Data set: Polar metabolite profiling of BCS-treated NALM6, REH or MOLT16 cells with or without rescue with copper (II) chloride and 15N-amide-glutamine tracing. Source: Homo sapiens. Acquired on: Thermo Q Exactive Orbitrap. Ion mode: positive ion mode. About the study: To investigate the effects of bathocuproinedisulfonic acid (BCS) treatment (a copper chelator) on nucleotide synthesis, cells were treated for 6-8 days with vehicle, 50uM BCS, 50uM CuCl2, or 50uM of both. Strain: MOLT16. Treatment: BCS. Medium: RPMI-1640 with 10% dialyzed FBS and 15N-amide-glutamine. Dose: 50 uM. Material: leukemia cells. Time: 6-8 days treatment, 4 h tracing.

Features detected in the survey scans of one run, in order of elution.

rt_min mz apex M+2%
0.44 228.124 9.0e4 -
0.44 168.088 8.3e4 -
0.44 244.932 8.2e4 -
0.44 287.124 7.7e4 -
0.44 190.098 7.6e4 -
0.44 220.083 6.3e4 -
0.47 157.061 9.4e4 -
0.47 163.062 9.1e4 -
0.47 304.150 7.2e4 -
0.47 183.077 7.1e4 -
0.52 193.159 1.2e5 -
0.54 271.129 1.5e5 -
0.54 139.106 1.2e5 -
0.54 159.077 1.1e5 -
0.54 257.114 1.1e5 -
0.54 211.083 9.4e4 -
0.54 192.077 7.9e4 -
0.54 88.095 7.4e4 -
0.54 431.383 7.0e4 -
0.57 198.124 9.4e4 -
0.57 227.104 8.1e4 -
0.57 236.150 7.0e4 -
0.57 286.140 6.6e4 -
0.62 180.175 6.1e4 -
0.67 99.079 6.0e5 -
0.67 99.068 1.4e5 -
0.67 72.068 1.2e5 -
0.67 356.166 5.6e4 -
0.69 200.165 8.3e4 -
0.69 241.119 7.7e4 -
0.69 98.079 6.7e4 -
0.72 86.073 1.1e5 -
0.72 111.075 9.2e4 -
0.72 219.057 8.2e4 -
0.72 163.076 7.6e4 -
0.72 137.108 6.5e4 -
0.72 175.148 6.1e4 -
0.72 129.085 5.7e4 -
0.74 208.170 9.8e4 -
0.74 161.108 6.7e4 -
